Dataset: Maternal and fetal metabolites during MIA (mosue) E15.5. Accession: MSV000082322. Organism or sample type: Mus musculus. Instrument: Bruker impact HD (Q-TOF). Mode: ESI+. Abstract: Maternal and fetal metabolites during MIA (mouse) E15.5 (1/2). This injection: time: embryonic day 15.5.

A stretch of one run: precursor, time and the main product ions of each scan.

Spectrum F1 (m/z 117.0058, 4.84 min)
"m/e","Intensity"
"74.933","162"
"87.002","287"
"95.011","375"
"97.012","287"
"117.008","999"

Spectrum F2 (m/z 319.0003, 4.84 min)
"m/e","Intensity"
"125.010","145"
"133.895","165"
"148.038","177"
"162.975","681"
"180.984","999"
"184.075","242"
"240.988","830"
"280.793","153"
"290.161","246"
"291.159","193"

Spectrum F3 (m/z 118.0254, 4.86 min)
"m/e","Intensity"
"77.060","350"
"101.060","288"
"107.997","288"
"116.006","999"

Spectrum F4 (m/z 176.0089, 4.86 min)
"m/e","Intensity"
"91.055","58"
"95.007","32"
"116.005","56"
"117.002","39"
"125.012","224"
"137.003","156"
"145.975","56"
"146.008","999"
"147.000","66"
"148.007","68"

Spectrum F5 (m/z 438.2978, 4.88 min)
"m/e","Intensity"
"86.094","100"
"98.984","94"
"142.025","161"
"198.058","103"
"241.225","100"
"241.889","97"
"266.282","266"
"285.294","142"
"396.967","86"
"438.300","999"

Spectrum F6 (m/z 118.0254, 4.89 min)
"m/e","Intensity"
"79.020","171"
"107.002","213"
"109.023","242"
"116.005","999"
"116.153","201"

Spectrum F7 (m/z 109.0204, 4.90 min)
"m/e","Intensity"
"76.998","166"
"86.007","194"
"87.004","999"
"94.011","229"
"95.008","180"
"96.012","749"
"99.010","284"
"99.026","278"
"104.023","354"
"107.018","423"

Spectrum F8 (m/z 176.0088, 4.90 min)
"m/e","Intensity"
"83.056","50"
"108.015","61"
"116.005","336"
"125.007","77"
"134.980","48"
"137.003","100"
"140.075","114"
"146.005","999"
"147.009","225"
"155.016","61"

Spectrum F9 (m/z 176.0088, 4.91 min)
"m/e","Intensity"
"75.062","58"
"79.021","42"
"83.051","42"
"107.000","44"
"116.007","165"
"123.113","34"
"125.011","391"
"137.007","62"
"146.007","999"
"147.002","46"

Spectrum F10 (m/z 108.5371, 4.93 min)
"m/e","Intensity"
"79.021","160"
"86.004","222"
"87.004","432"
"90.950","296"
"95.006","370"
"96.009","950"
"98.016","999"
"104.014","506"

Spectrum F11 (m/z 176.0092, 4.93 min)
"m/e","Intensity"
"91.053","58"
"107.002","64"
"116.007","227"
"119.047","96"
"125.010","147"
"137.009","221"
"146.007","999"
"146.036","54"
"147.005","338"
"156.012","66"

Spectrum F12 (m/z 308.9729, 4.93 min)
"m/e","Intensity"
"136.972","319"
"152.943","473"
"170.955","801"
"190.962","618"
"248.972","999"
"249.974","299"
"250.966","434"
"266.984","405"
"274.095","439"
"292.101","420"

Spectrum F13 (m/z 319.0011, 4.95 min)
"m/e","Intensity"
"87.120","69"
"162.975","270"
"167.049","67"
"180.986","999"
"181.990","77"
"198.996","334"
"240.990","316"
"241.047","63"
"241.994","73"
"295.145","73"

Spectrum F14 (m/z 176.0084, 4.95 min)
"m/e","Intensity"
"83.084","71"
"116.005","120"
"116.138","74"
"117.007","77"
"119.053","77"
"137.004","301"
"145.034","95"
"146.008","999"
"147.004","203"
"155.011","86"

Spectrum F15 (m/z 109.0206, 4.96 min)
"m/e","Intensity"
"87.004","999"
"95.009","555"
"95.031","527"
"96.010","347"
"97.903","250"
"99.015","458"

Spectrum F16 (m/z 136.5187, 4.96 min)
"m/e","Intensity"
"79.024","220"
"86.005","76"
"104.012","94"
"116.004","844"
"124.911","108"
"125.012","999"
"133.906","70"

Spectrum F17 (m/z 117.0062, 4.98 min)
"m/e","Intensity"
"104.016","145"
"117.006","999"

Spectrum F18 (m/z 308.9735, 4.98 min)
"m/e","Intensity"
"151.037","356"
"170.953","324"
"172.950","198"
"188.964","504"
"190.964","234"
"197.043","347"
"230.954","261"
"232.996","234"
"248.969","999"
"274.094","243"

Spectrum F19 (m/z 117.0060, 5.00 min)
"m/e","Intensity"
"76.999","205"
"95.010","265"
"97.996","256"
"98.095","299"
"98.975","231"
"117.007","999"

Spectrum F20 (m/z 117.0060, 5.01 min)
"m/e","Intensity"
"74.940","159"
"86.080","134"
"107.000","174"
"112.956","109"
"117.006","999"

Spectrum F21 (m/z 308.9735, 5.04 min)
"m/e","Intensity"
"121.027","276"
"152.945","385"
"154.996","276"
"170.954","464"
"188.969","999"
"206.983","180"
"230.956","456"
"248.972","556"
"250.967","259"
"274.097","192"

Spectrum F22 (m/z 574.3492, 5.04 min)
"m/e","Intensity"
"81.072","90"
"184.070","226"
"295.970","96"
"298.255","129"
"324.270","999"
"325.274","283"
"427.300","719"
"428.301","186"
"572.357","123"
"574.346","844"

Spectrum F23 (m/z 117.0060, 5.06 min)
"m/e","Intensity"
"76.023","679"
"92.992","999"
"106.000","799"
"117.005","799"

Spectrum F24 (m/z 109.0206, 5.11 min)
"m/e","Intensity"
"74.976","262"
"86.006","614"
"87.004","679"
"95.008","999"
"96.009","720"
"98.008","270"
"100.011","221"
"100.995","311"
"107.014","279"
"109.022","303"

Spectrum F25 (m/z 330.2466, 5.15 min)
"m/e","Intensity"
"91.055","102"
"159.006","58"
"194.914","68"
"200.061","66"
"226.251","217"
"227.255","133"
"240.270","133"
"275.060","72"
"299.065","82"
"330.245","999"

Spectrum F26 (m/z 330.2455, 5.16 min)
"m/e","Intensity"
"79.024","59"
"81.070","63"
"88.023","48"
"89.026","42"
"177.019","60"
"226.255","99"
"250.946","60"
"313.240","55"
"314.079","63"
"330.246","999"

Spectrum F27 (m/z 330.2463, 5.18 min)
"m/e","Intensity"
"181.033","100"
"211.066","92"
"226.256","367"
"232.066","95"
"241.193","117"
"254.987","103"
"284.238","92"
"286.964","134"
"328.196","122"
"330.249","999"

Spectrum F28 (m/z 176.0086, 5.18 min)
"m/e","Intensity"
"95.007","131"
"106.963","128"
"116.007","249"
"125.010","341"
"137.002","115"
"141.095","151"
"146.007","999"
"146.988","98"
"149.111","105"
"156.968","108"

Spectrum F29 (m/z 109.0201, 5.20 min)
"m/e","Intensity"
"77.997","216"
"86.001","264"
"87.000","647"
"95.006","296"
"96.010","999"
"96.978","272"
"98.012","200"
"104.018","440"
"104.040","328"
"107.027","248"

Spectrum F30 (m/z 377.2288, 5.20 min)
"m/e","Intensity"
"79.020","37"
"125.001","51"
"137.044","77"
"216.150","53"
"221.118","52"
"243.057","33"
"301.142","178"
"302.151","61"
"375.107","59"
"377.231","999"
